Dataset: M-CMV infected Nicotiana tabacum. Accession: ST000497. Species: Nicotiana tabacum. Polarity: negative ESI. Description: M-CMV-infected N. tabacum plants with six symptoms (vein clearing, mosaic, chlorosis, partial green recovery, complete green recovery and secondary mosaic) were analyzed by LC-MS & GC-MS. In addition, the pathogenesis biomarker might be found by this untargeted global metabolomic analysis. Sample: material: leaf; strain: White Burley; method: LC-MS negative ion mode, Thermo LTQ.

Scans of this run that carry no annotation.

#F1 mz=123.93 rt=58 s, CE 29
61.59 100
79.62 75
103.83 5
104.81 8
123.87 23

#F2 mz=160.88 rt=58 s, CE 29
116.69 100

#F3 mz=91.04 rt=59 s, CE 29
59.91 1
90.70 100

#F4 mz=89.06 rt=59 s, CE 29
74.91 1
88.80 100

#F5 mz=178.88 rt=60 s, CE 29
86.69 5
88.83 9
114.85 4
118.81 14
130.91 6
134.72 100
142.93 23
160.78 33

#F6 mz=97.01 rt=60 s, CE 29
52.69 3
96.67 100

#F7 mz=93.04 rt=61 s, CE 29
61.99 1
92.77 100

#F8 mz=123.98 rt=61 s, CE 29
61.70 100
79.55 74
103.83 5
104.94 10
123.75 20

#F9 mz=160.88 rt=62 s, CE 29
116.87 100
130.94 6
160.58 7

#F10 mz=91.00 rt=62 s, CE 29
58.91 1
90.65 100

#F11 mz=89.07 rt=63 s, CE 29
87.72 12
88.71 100

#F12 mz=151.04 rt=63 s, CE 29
99.92 9
132.95 2
150.87 100

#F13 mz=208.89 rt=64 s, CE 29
191.01 100
208.94 80

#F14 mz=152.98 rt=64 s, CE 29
50.73 21
51.73 44
99.88 11
100.77 9
133.82 2
152.85 100

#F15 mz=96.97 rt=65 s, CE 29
52.73 3
96.74 100

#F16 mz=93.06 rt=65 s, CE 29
73.88 1
92.80 100

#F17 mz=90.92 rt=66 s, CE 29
58.92 1
70.93 1
90.76 100

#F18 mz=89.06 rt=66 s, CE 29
58.90 1
74.88 1
88.73 100

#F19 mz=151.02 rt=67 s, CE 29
88.82 1
99.89 12
106.67 1
112.89 1
118.87 1
121.80 3
123.92 1
130.87 2
131.94 2
132.84 7
135.90 1
150.96 100

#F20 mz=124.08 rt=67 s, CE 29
61.61 100
79.19 30
79.82 49
103.88 6
104.84 13
123.82 23

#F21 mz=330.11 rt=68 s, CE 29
226.05 10
241.95 5
270.04 100
271.04 10

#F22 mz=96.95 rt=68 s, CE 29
52.72 4
96.89 100

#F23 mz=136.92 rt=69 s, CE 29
92.83 7
136.88 100

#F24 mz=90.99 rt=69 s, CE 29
58.91 1
72.04 1
90.67 100

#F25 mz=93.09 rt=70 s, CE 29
72.90 1
92.73 100

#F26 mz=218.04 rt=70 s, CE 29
120.97 100

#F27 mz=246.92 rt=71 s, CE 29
160.89 33
202.91 100

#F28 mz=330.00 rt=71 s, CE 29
226.01 9
270.03 100
271.06 8

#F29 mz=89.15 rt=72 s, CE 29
58.90 100

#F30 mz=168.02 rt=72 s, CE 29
123.69 100
147.84 58

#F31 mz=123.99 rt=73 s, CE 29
61.79 100
79.57 78
103.98 5
105.00 7
123.78 31

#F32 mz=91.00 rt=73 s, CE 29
90.64 100

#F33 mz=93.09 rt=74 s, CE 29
59.91 1
92.78 100

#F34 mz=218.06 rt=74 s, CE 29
120.85 100

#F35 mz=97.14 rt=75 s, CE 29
52.76 100
78.95 8

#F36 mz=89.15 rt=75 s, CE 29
88.77 100

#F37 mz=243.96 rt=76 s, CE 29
95.75 51
109.84 7
117.97 68
118.99 4
161.89 9
163.90 59
165.05 7
181.84 9
183.98 12
197.97 6
225.74 100
226.91 17

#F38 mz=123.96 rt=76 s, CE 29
61.59 100
79.57 79
104.80 9
124.02 24

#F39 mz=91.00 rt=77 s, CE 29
70.92 1
71.90 1
76.94 1
90.71 100

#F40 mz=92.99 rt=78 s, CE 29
60.96 1
72.90 1
92.73 100

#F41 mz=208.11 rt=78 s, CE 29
146.88 7
189.95 100
191.07 7

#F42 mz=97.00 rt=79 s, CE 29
52.72 3
96.70 100

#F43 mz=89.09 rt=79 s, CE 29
87.91 9
88.79 100

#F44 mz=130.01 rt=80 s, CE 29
82.77 1
84.73 2
110.88 1
129.83 100

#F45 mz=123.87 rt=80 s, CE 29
61.76 100
79.57 86
104.77 10
123.87 33

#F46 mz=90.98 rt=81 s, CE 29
58.93 1
70.91 1
72.97 1
74.96 1
90.77 100

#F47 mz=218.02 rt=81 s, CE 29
115.73 100
120.85 7
174.96 7
176.95 98

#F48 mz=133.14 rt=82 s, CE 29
114.84 1
132.89 100

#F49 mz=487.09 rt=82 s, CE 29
243.07 100

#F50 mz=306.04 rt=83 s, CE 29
132.88 100
160.58 6
181.10 5
188.72 16
190.00 26
203.99 18
217.97 9
223.78 8
232.02 6
249.33 11
261.11 14
262.08 7
263.25 8
271.09 6
272.74 10
274.15 5
279.02 11
281.09 54
287.05 77
288.25 93
289.21 13
306.15 76

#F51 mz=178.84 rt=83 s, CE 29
88.92 4
132.92 100
134.68 13
143.03 6
160.87 13
